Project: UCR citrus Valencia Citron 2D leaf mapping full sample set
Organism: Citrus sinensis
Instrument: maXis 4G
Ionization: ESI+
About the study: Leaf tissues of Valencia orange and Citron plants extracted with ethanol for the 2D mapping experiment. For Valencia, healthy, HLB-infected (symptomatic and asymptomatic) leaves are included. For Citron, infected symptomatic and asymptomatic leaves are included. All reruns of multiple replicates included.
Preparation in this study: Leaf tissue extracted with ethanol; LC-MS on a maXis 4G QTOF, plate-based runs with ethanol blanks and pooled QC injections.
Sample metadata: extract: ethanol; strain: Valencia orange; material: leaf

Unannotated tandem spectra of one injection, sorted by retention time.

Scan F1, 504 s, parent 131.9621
strong (25-100%): 121.9660
medium (5-25%): 131.9611 / 103.9507
weak (0-5%): 113.9638 / 123.9595 / 91.9587 / 122.0576

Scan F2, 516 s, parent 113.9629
strong (25-100%): 91.0005 / 113.9655 / 104.0101 / 100.0029 / 108.9570
medium (5-25%): 92.0003 / 81.9949 / 103.0097 / 109.0096 / 82.9955

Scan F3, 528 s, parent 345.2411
strong (25-100%): 345.2386
medium (5-25%): 298.1114 / 107.9621 / 218.8472 / 284.1232 / 319.9200 / 85.9575 / 298.8717 / 252.8983 / 223.8595

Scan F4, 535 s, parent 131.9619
strong (25-100%): 121.9656 / 131.9622
medium (5-25%): 123.9662 / 125.9480
weak (0-5%): 107.9447 / 113.9599 / 103.9562 / 90.9388

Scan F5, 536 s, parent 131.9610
strong (25-100%): 121.9646
medium (5-25%): 131.9617
weak (0-5%): 80.9295 / 122.9678 / 93.0075 / 107.9400

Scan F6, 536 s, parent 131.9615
strong (25-100%): 121.9652 / 131.9606
weak (0-5%): 123.9629 / 110.0240 / 119.9295 / 111.0251 / 116.0711 / 98.9561

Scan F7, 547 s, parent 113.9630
strong (25-100%): 113.9636 / 91.0009 / 90.9447 / 91.9983 / 91.0468 / 101.0033 / 104.0056 / 103.0108 / 89.9522 / 90.9765

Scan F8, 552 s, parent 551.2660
strong (25-100%): 551.2621
medium (5-25%): 549.2513 / 533.2474 / 463.2090
weak (0-5%): 448.1886 / 495.2701 / 530.9793 / 422.2482 / 450.2032 / 479.9614

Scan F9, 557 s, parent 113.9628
strong (25-100%): 100.0066 / 90.9467 / 91.0018 / 102.0072 / 91.9992 / 103.0117 / 90.9832 / 81.9957 / 113.9602 / 93.9321

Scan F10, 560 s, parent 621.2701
strong (25-100%): 621.2727
medium (5-25%): 474.2045 / 547.2374 / 548.2457 / 433.2009 / 405.1982 / 593.2797 / 521.2520 / 404.2000 / 533.2276

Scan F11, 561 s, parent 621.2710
strong (25-100%): 621.2728
medium (5-25%): 547.2379 / 417.1633 / 521.2576 / 433.2027 / 540.0158 / 474.2007 / 594.2851 / 461.1931 / 405.2000

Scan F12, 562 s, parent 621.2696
strong (25-100%): 621.2704
medium (5-25%): 519.2385 / 475.2442 / 505.2331 / 420.1998 / 462.2029 / 462.2298 / 447.2467 / 419.1859 / 240.9354

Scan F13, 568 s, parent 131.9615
strong (25-100%): 121.9654
medium (5-25%): 131.9613 / 123.9616
weak (0-5%): 89.0011 / 122.9717

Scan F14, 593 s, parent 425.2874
strong (25-100%): 425.2913
medium (5-25%): 396.0887 / 216.9066 / 309.9827 / 193.0553 / 244.9773 / 262.9677 / 405.0503 / 123.9541 / 181.1148

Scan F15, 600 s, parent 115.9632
strong (25-100%): 91.9982 / 104.0094 / 83.9917 / 101.0042 / 93.0026 / 95.1329 / 114.0081 / 105.0329
medium (5-25%): 74.9390 / 94.9969

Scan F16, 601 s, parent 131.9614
strong (25-100%): 121.9662 / 131.9611
weak (0-5%): 114.9572 / 121.9264 / 103.9505

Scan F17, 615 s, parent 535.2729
strong (25-100%): 535.2700
medium (5-25%): 419.2240 / 507.2792 / 435.2514 / 433.2054 / 405.2068 / 433.2341 / 448.2256 / 447.2234
weak (0-5%): 403.1890

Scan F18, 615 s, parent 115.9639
strong (25-100%): 91.9998 / 82.9950 / 115.9618
medium (5-25%): 102.0074 / 104.0092 / 83.9933 / 92.9970

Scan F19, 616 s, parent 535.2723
strong (25-100%): 535.2730
medium (5-25%): 447.2169 / 419.2272 / 435.2494 / 507.2778 / 506.2368 / 434.2483 / 405.2103
weak (0-5%): 433.1912 / 434.2051

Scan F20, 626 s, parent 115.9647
strong (25-100%): 91.9990 / 104.0043 / 115.9627 / 74.9383 / 82.9943 / 102.0025 / 92.9991 / 101.0072 / 105.0092
medium (5-25%): 102.0467

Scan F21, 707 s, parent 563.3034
strong (25-100%): 563.3033
medium (5-25%): 447.2182 / 448.2267 / 434.2480 / 405.2135 / 435.2664 / 506.2209 / 535.2875 / 420.2427 / 419.2223

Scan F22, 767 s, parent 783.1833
strong (25-100%): 781.1907 / 783.1859
medium (5-25%): 781.2596 / 626.1287 / 356.0667 / 753.9495 / 225.0475 / 281.1371 / 421.8883 / 738.3141

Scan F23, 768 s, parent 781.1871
strong (25-100%): 781.1904
medium (5-25%): 779.4911 / 225.0361 / 693.9741 / 226.0761 / 389.9774 / 299.0880 / 145.0845 / 359.0312 / 240.1016

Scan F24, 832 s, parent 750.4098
strong (25-100%): 709.3790 / 710.3843 / 711.3801
medium (5-25%): 693.3498 / 712.3831 / 695.3497
weak (0-5%): 694.3618 / 487.1821 / 713.3862 / 653.3229

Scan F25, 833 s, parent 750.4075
strong (25-100%): 709.3815 / 711.3735 / 710.3810
medium (5-25%): 712.3877 / 693.3502 / 694.3517 / 695.3494
weak (0-5%): 471.1456 / 696.3439 / 388.2035

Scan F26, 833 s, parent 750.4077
strong (25-100%): 709.3793 / 710.3823 / 711.3760
medium (5-25%): 712.3875 / 693.3500
weak (0-5%): 695.3517 / 653.3159 / 694.3438 / 505.1955 / 711.2629

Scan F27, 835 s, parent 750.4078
strong (25-100%): 709.3821 / 710.3813 / 711.3792
medium (5-25%): 712.3861 / 693.3433 / 695.3458 / 694.3550 / 449.1290 / 331.1441 / 315.0574

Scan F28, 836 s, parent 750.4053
strong (25-100%): 709.3815 / 710.3834 / 711.3856
medium (5-25%): 712.3784 / 693.3499 / 694.3440 / 333.0714 / 191.1446 / 331.1530 / 472.1415

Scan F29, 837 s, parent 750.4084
strong (25-100%): 709.3860 / 710.3834 / 711.3840 / 712.3829
medium (5-25%): 693.3605 / 333.0629 / 271.0815 / 694.3591 / 489.1778 / 331.1514

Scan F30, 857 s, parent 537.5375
strong (25-100%): 282.2808 / 537.5399
medium (5-25%): 281.2957 / 299.3032 / 283.2811
weak (0-5%): 300.3188 / 87.9813 / 310.3096 / 519.4949 / 366.9146

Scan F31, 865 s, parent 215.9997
strong (25-100%): 87.9775 / 173.9883 / 80.9473
medium (5-25%): 215.9994 / 138.0712 / 90.9808 / 192.0099 / 192.9551 / 173.0554 / 115.0104

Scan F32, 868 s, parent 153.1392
strong (25-100%): 153.1399 / 121.9667 / 131.9613 / 144.9816 / 123.9629
medium (5-25%): 146.9807 / 122.9677 / 74.9373 / 145.9833 / 132.9633

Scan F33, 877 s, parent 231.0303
strong (25-100%): 171.9938 / 148.9775
medium (5-25%): 158.9725 / 173.9931 / 231.0302 / 149.9703 / 189.1169 / 187.8785 / 209.0181 / 79.9549

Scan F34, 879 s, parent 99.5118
strong (25-100%): 97.0092 / 88.0026
medium (5-25%): 98.0074 / 84.9250

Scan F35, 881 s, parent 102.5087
strong (25-100%): 91.0007 / 88.0221 / 81.9974
medium (5-25%): 91.9977 / 82.9936 / 101.0040 / 79.0192 / 97.0272 / 100.0066 / 89.0388

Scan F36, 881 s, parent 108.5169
strong (25-100%): 87.0035 / 96.0081
medium (5-25%): 98.0105 / 98.9438 / 80.9308 / 85.0049 / 99.9459 / 97.9474 / 98.9914

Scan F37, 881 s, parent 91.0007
strong (25-100%): 88.0035 / 89.0017
medium (5-25%): 78.9967 / 90.9992
weak (0-5%): 87.0033 / 83.9985 / 84.9447

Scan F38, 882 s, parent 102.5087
strong (25-100%): 88.0226 / 97.0279 / 91.0004 / 79.0173
medium (5-25%): 100.0045 / 92.0000 / 92.9992 / 100.0321 / 99.0064 / 92.9481

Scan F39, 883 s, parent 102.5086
strong (25-100%): 88.0229 / 79.0184 / 91.0009 / 97.0267
medium (5-25%): 100.0043 / 91.9980 / 90.0235 / 89.9987 / 87.9908
weak (0-5%): 101.0003

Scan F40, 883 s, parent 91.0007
strong (25-100%): 88.0033 / 89.0000 / 87.0033
medium (5-25%): 78.9964 / 82.0131 / 79.9955

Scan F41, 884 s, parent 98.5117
strong (25-100%): 87.0050 / 96.0058
medium (5-25%): 78.9975 / 97.0116 / 86.0048 / 77.9984 / 90.0101 / 89.9667 / 88.0025 / 82.9975

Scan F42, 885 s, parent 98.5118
strong (25-100%): 87.0042 / 96.0103 / 78.0000 / 97.0110
medium (5-25%): 86.0073 / 90.9479 / 82.9938 / 88.0038 / 95.0135 / 88.9035

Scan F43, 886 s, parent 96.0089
strong (25-100%): 92.9994
medium (5-25%): 92.0008 / 91.0016 / 83.1120 / 87.0046 / 88.9911 / 84.0073 / 83.9923

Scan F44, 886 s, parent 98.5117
strong (25-100%): 87.0038 / 96.0099 / 77.9978 / 97.0096
medium (5-25%): 90.9457 / 82.9955 / 88.9530

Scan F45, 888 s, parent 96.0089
strong (25-100%): 92.9984
medium (5-25%): 91.9979 / 83.9991 / 94.0118 / 86.9975

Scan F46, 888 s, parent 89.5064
strong (25-100%): 87.0035
medium (5-25%): 77.9987 / 86.0063
weak (0-5%): 82.9965

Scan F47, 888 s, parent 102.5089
strong (25-100%): 88.0224 / 97.0277 / 79.0181
medium (5-25%): 100.0363 / 84.9593 / 89.9931 / 87.9782

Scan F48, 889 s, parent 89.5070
strong (25-100%): 87.0038
medium (5-25%): 77.9981
weak (0-5%): 86.0063

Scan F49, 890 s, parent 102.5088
strong (25-100%): 88.0246 / 79.0159 / 97.0270
medium (5-25%): 81.9989

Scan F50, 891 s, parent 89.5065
strong (25-100%): 87.0034
medium (5-25%): 86.0054 / 77.9985
weak (0-5%): 76.9984

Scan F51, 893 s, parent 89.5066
strong (25-100%): 87.0036
medium (5-25%): 77.9983 / 86.0059
weak (0-5%): 77.0022

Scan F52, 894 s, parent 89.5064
strong (25-100%): 87.0038
medium (5-25%): 77.9983 / 86.0061
weak (0-5%): 82.9944

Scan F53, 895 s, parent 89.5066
strong (25-100%): 87.0036
medium (5-25%): 77.9978 / 86.0062
weak (0-5%): 88.0040 / 82.9959

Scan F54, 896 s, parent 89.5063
strong (25-100%): 87.0037
medium (5-25%): 86.0056 / 77.9978
weak (0-5%): 82.9978 / 88.0059

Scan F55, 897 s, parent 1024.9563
strong (25-100%): 1001.9422 / 1024.9553 / 1003.9440
medium (5-25%): 789.9861 / 790.9938 / 890.9329 / 1002.9396 / 889.9279 / 891.9379 / 755.9194

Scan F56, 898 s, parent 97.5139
strong (25-100%): 87.0034 / 96.0088
medium (5-25%): 77.9969 / 86.0070
weak (0-5%): 90.9524 / 85.9936 / 88.9321 / 82.9962 / 83.9937 / 88.0126

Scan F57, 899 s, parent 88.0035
strong (25-100%): 77.9984 / 86.0065 / 88.0059
medium (5-25%): 82.9955 / 79.0165 / 83.9931 / 78.9959

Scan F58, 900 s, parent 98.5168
strong (25-100%): 87.0050 / 77.9983
medium (5-25%): 96.0089 / 90.9489 / 97.0105 / 86.0063 / 81.9605 / 82.9953 / 88.9614 / 88.0021

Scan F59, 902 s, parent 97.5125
strong (25-100%): 87.0034 / 96.0101
medium (5-25%): 95.0172 / 86.0046
weak (0-5%): 85.9569
